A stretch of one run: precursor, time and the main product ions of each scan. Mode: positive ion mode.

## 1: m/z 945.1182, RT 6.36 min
mz,intensity
447.0673,81
448.0688,21
449.0643,49
450.0665,11
451.0608,7
483.0445,84
484.0475,23
485.0414,100
486.0426,20
487.0375,23

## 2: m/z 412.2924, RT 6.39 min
mz,intensity
185.0822,53
198.0880,17
199.0924,35
207.0988,19
217.0700,21
268.1658,41
269.1727,53
298.1758,22
337.2358,100
394.2745,31

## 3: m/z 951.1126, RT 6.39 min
mz,intensity
447.0667,30
449.0615,56
450.0664,26
451.0602,25
483.0475,24
485.0393,100
486.0432,34
487.0369,79
488.0388,18
489.0372,25

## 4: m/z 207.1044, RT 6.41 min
mz,intensity
105.0285,31
119.0151,21
146.1108,19
155.1093,32
168.0992,70
177.1021,100
181.0524,43
186.1066,47
195.1152,30
207.1035,21

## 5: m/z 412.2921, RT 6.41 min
mz,intensity
185.0821,56
207.0973,39
212.1050,20
269.1742,42
298.1776,19
310.1825,16
337.2318,100
351.1515,15
394.2715,16
395.2693,14

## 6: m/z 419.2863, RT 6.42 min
mz,intensity
208.1115,60
233.7761,37
262.1464,35
289.1497,34
294.1369,34
337.2301,67
338.2327,100
341.2079,63
353.1945,36
389.3429,33

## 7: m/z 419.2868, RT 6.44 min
mz,intensity
100.1349,41
207.0969,52
208.1033,33
279.2308,31
297.2281,34
335.1807,46
338.2376,100
353.2037,33
379.0918,31
403.3741,31

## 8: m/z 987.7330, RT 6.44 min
mz,intensity
217.0811,17
229.0802,30
336.1931,7
339.1776,5
341.2065,33
342.2095,10
359.2172,100
360.2172,19
673.4619,52
674.4652,16

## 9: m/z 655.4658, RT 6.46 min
mz,intensity
207.0989,71
208.1031,28
209.1063,6
337.2346,100
338.2383,47
339.2422,13
340.2451,6
341.2054,28
342.2102,9
359.2177,7

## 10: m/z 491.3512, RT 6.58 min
mz,intensity
119.0186,8
120.9491,8
133.8438,7
137.9830,7
199.1212,9
265.1471,100
266.1514,31
277.1196,8
283.1566,26
284.1602,21

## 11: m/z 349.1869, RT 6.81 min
mz,intensity
123.0394,87
139.0580,96
153.1275,100
209.1121,83
223.1727,85
235.1303,83
309.1988,93
332.2691,100
341.1617,85
346.3314,81

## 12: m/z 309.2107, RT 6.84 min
mz,intensity
135.0480,76
162.8768,72
165.1632,66
221.1537,100
229.0741,76
241.0931,68
245.1334,64
266.1569,68
291.2121,64
307.2257,70

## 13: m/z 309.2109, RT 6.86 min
mz,intensity
142.9405,96
161.0910,84
181.9306,84
199.9191,100
200.0907,87
221.1591,85
242.1016,82
291.1577,85
303.8968,100
307.2458,87

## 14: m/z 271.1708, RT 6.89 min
mz,intensity
110.1021,54
149.1355,58
155.1404,100
198.0889,60
208.9309,54
211.0617,60
216.0385,64
216.8906,67
229.0534,61
231.0488,60

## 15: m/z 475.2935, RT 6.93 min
mz,intensity
166.0858,48
249.1571,49
249.1824,70
265.1595,55
271.1655,60
313.0699,53
349.1079,50
373.1400,48
436.3059,61
473.3298,100

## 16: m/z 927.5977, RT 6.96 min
mz,intensity
158.9612,9
216.1055,10
226.9435,10
417.0904,9
475.2827,100
476.2845,55
477.2853,10
878.9452,9
923.0196,15
927.5847,18

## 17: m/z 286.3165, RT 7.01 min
mz,intensity
111.0816,13
152.0473,13
157.1299,12
165.9676,12
189.1252,11
199.1491,11
220.9380,26
248.0341,11
284.2903,15
284.3311,100

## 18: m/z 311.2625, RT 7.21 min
mz,intensity
89.0632,60
129.0702,50
149.1290,57
163.1492,46
201.0723,51
230.8917,50
233.9989,61
251.2135,57
309.1258,100
309.2051,48

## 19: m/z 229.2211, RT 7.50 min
mz,intensity
103.0737,100
107.0825,54
111.1216,45
128.9481,40
131.1078,51
135.1185,42
145.9283,65
173.1553,40
186.9547,55
191.1765,64

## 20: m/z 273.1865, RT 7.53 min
mz,intensity
101.0572,19
146.1221,18
151.1092,18
151.1508,17
153.1269,16
229.2127,69
230.2214,100
231.2260,31
271.0751,26
271.1255,18

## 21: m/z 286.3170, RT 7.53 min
mz,intensity
182.9986,38
211.2117,37
229.2114,39
248.1851,37
257.1911,86
266.2066,38
267.1638,100
268.2140,39
284.2890,41
284.3298,46

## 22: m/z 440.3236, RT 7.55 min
mz,intensity
259.1203,2
284.1651,4
298.1793,4
310.1778,100
311.1813,27
314.1735,3
341.1645,3
422.3004,13
423.3165,5
437.2411,3

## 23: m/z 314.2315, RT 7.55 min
mz,intensity
110.1044,64
158.9643,46
213.1294,47
267.1609,95
273.1830,100
285.1714,56
297.2250,61
310.1928,46
311.8039,57
312.1605,61

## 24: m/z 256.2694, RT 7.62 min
mz,intensity
74.0960,100
100.0714,96
126.8910,92
163.1089,79
181.0922,96
194.0625,87
196.1391,77
197.0097,83
207.1799,90
214.9138,90

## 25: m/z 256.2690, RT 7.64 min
mz,intensity
82.0815,70
100.0752,78
125.1303,75
160.9780,62
161.9111,100
191.9140,85
198.9978,68
202.0953,68
211.1234,72
239.1584,85

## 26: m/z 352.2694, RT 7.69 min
mz,intensity
166.9978,65
197.1800,75
223.1674,77
230.1668,79
292.3284,80
313.1936,72
331.2913,79
335.1970,92
350.1824,100
350.2733,76

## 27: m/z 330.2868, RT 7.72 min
mz,intensity
105.0706,100
122.0982,44
173.9171,42
191.1951,33
204.1448,37
263.9385,30
287.3120,50
288.2762,30
303.8928,30
328.2112,50

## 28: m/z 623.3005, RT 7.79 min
mz,intensity
270.0681,14
473.1235,13
487.2481,25
517.2573,15
527.8008,13
533.2612,19
561.2496,100
562.2574,34
563.2580,18
573.2448,14

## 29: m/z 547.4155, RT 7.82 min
mz,intensity
154.0863,8
213.1989,9
293.1751,100
294.1868,23
295.1895,9
311.1900,67
323.1974,9
329.2065,10
481.2670,19
545.3461,16

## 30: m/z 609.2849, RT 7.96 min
mz,intensity
476.2588,49
485.2296,53
513.2303,49
521.2541,69
531.2419,77
541.2324,49
550.2541,89
559.2362,80
560.2384,45
591.2593,100

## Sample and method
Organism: Cyanobacteria
Instrument: maXis
Preparation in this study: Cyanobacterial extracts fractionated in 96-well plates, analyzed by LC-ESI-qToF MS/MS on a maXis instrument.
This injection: method: LC-ESI-qToF MS/MS, maXis
Project: Cyanobacteria
MassIVE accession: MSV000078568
